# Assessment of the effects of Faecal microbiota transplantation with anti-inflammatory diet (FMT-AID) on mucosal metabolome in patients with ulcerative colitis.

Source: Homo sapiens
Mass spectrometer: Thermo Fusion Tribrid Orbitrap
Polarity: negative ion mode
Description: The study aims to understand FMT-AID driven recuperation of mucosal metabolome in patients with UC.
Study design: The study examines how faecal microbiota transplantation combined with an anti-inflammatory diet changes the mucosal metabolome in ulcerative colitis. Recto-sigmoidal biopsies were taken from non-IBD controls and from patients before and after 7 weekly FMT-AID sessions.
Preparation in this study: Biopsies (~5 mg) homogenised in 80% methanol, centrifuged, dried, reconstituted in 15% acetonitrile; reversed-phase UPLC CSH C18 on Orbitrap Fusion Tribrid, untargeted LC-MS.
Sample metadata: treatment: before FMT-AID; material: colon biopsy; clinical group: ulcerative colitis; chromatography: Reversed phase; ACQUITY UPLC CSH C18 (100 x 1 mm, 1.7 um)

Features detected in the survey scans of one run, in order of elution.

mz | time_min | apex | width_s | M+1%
163.8973 | 12.93 | 4.8e4 | 75 | -
217.8656 | 12.93 | 4.4e4 | 54 | -
627.1228 | 12.93 | 1.3e4 | 43 | -
174.0020 | 12.93 | 6.2e3 | 16 | -
489.5715 | 12.96 | 1.2e4 | 50 | -
219.8627 | 12.96 | 7.8e3 | 44 | -
158.8929 | 12.96 | 6.4e3 | 11 | -
197.8079 | 12.99 | 1.2e4 | 37 | -
173.1183 | 12.99 | 7.9e3 | 37 | -
370.8866 | 12.99 | 7.1e3 | 25 | -
667.0926 | 13.02 | 1.5e4 | 73 | -
231.8807 | 13.02 | 9.4e3 | 36 | -
221.8518 | 13.02 | 8.3e3 | 36 | -
112.9723 | 13.02 | 7.9e3 | 20 | -
297.8618 | 13.02 | 7.4e3 | 30 | -
90.7729 | 13.02 | 7.2e3 | 32 | -
202.9609 | 13.02 | 6.9e3 | 25 | -
173.5396 | 13.05 | 2.6e4 | 20 | -
223.8489 | 13.05 | 8.3e3 | 36 | -
185.8750 | 13.08 | 1.2e4 | 55 | -
158.9409 | 13.08 | 6.1e3 | 16 | -
136.8630 | 13.11 | 1.4e4 | 22 | -
566.0515 | 13.11 | 7.2e3 | 25 | -
90.9081 | 13.11 | 5.6e3 | 11 | -
90.9940 | 13.14 | 4.3e4 | 20 | -
172.8679 | 13.17 | 1.1e4 | 73 | -
139.0148 | 13.17 | 5.4e3 | 18 | -
154.9749 | 13.20 | 2.0e4 | 25 | -
137.8989 | 13.20 | 8.3e3 | 44 | -
91.2350 | 13.20 | 8.1e3 | 32 | -
303.2332 | 13.20 | 5.4e3 | 14 | -
112.9989 | 13.23 | 2.3e4 | 22 | -
628.0567 | 13.23 | 8.1e3 | 71 | -
489.8293 | 13.23 | 6.1e3 | 14 | -
174.9817 | 13.26 | 6.5e3 | 9 | -
164.0717 | 13.26 | 5.2e3 | 9 | -
196.9854 | 13.28 | 7.2e3 | 11 | -
136.9097 | 13.35 | 8.4e3 | 11 | -
375.8442 | 13.35 | 6.7e3 | 30 | -
176.0353 | 13.35 | 6.2e3 | 11 | -
162.0771 | 13.35 | 5.7e3 | 20 | -
143.0461 | 13.35 | 4.6e3 | 16 | -
299.9192 | 13.38 | 7.9e3 | 23 | -
79.9571 | 13.38 | 6.4e3 | 11 | -
172.0615 | 13.41 | 6.9e3 | 32 | -
172.9579 | 13.41 | 5.7e3 | 12 | -
153.0556 | 13.44 | 6.3e3 | 14 | -
154.9749 | 13.47 | 1.8e4 | 16 | -
89.0151 | 13.47 | 1.1e4 | 66 | -
336.8561 | 13.47 | 5.8e3 | 18 | -
305.9177 | 13.47 | 5.0e3 | 21 | -
227.1290 | 13.50 | 6.2e3 | 9 | -
361.9264 | 13.53 | 6.6e3 | 29 | -
91.0128 | 13.59 | 4.3e4 | 12 | -
90.9937 | 13.59 | 3.9e4 | 9 | -
327.9214 | 13.59 | 6.2e3 | 11 | -
174.9811 | 13.59 | 6.0e3 | 11 | -
489.8293 | 13.59 | 5.8e3 | 18 | -
390.9817 | 13.62 | 7.3e3 | 20 | -
211.9081 | 13.62 | 6.5e3 | 12 | -
90.9941 | 13.67 | 3.9e4 | 12 | -
388.8741 | 13.67 | 7.4e3 | 32 | -
428.9584 | 13.67 | 5.0e3 | 12 | -
375.8441 | 13.73 | 6.6e3 | 9 | -
96.9495 | 13.76 | 5.1e3 | 11 | -
112.9989 | 13.82 | 2.3e4 | 20 | -
91.0127 | 13.88 | 3.6e4 | 18 | -
574.7599 | 13.88 | 7.9e3 | 36 | -
